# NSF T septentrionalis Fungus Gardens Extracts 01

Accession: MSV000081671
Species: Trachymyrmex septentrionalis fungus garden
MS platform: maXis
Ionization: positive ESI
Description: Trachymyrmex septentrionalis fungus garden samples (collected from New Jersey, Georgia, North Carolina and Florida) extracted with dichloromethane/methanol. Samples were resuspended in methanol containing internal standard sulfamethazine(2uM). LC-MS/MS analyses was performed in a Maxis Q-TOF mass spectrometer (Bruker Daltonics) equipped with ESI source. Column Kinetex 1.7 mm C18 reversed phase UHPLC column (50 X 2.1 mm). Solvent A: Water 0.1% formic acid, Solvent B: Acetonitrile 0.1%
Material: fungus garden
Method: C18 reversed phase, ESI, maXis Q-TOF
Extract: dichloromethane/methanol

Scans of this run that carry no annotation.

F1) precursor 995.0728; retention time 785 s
mz,I(rel) %
582.7344,10
600.7761,15
684.6293,11
695.9777,11
711.8670,21
725.2604,12
790.4935,10
794.4280,16
922.0035,100
923.0190,28

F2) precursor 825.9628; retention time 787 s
mz,I(rel) %
288.9488,15
328.0595,16
351.0652,14
421.4003,15
428.8655,13
552.1909,13
676.8777,11
688.6564,13
822.0066,17
825.9713,100

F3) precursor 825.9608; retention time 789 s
mz,I(rel) %
504.8415,12
516.7929,17
533.7894,16
597.6053,11
621.8665,13
668.8278,12
693.9578,15
788.6822,12
822.0377,24
825.9598,100

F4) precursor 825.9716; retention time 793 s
mz,I(rel) %
296.9295,12
509.8289,13
613.5023,12
618.8033,14
619.9879,14
649.8068,13
650.8161,23
703.4434,13
822.0146,17
825.9677,100

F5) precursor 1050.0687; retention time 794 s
mz,I(rel) %
438.4344,13
445.8441,22
513.7736,16
734.8181,16
744.6750,18
789.8057,17
922.0053,100
922.9985,21
1047.9478,14
1048.0188,24

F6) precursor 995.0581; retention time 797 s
mz,I(rel) %
194.1238,6
652.8850,10
654.9736,7
739.3755,8
778.6663,11
785.3411,11
922.0056,100
922.2696,9
923.0107,36
923.1529,11

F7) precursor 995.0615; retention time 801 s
mz,I(rel) %
213.0377,12
609.5496,7
612.9272,7
671.2164,9
730.8925,10
786.9401,9
812.0163,9
820.5660,8
830.9901,10
922.0120,100

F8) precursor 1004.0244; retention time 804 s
mz,I(rel) %
212.9656,8
517.9614,8
642.8145,10
667.7973,8
698.7849,10
706.7148,8
726.8442,8
921.9919,17
943.9908,100
944.9890,19

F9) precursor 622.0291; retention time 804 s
mz,I(rel) %
266.9298,8
271.0135,7
383.0556,8
393.9766,10
450.3698,7
457.3102,7
478.9412,8
540.0103,28
558.0204,10
622.0276,100

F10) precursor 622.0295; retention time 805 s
mz,I(rel) %
345.9873,10
356.9446,7
393.9803,9
416.9684,11
418.8592,7
458.9910,9
462.4608,8
540.0071,21
558.0152,11
622.0297,100

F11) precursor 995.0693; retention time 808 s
mz,I(rel) %
533.0607,14
624.7968,13
642.8253,18
720.8657,15
866.8218,11
922.0031,100
922.3234,13
923.0278,21
924.0303,13
992.2895,12

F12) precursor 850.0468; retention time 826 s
mz,I(rel) %
352.9589,5
470.9225,5
533.9998,7
604.8371,5
663.7141,8
670.1974,7
675.9825,11
695.9885,5
808.0052,100
809.0071,23

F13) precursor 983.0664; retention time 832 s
mz,I(rel) %
375.9457,8
409.0019,7
766.7020,7
801.8379,7
825.1122,9
873.2682,11
922.0145,100
923.0315,17
943.9814,12
962.3937,8

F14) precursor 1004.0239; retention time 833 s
mz,I(rel) %
378.9855,7
386.0838,8
501.9262,11
612.6669,8
631.9393,9
652.8086,8
687.8870,8
725.7443,7
943.9809,100
945.0170,28

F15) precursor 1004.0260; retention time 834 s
mz,I(rel) %
374.7729,6
385.0275,6
479.5360,9
542.8061,7
547.0143,6
556.7444,7
675.1652,7
771.8250,8
943.9949,100
944.9977,11

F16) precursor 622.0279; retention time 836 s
mz,I(rel) %
293.0224,7
355.4390,8
374.9059,8
398.9000,7
444.7594,6
462.9312,9
477.9920,6
540.0240,12
558.0161,11
622.0328,100
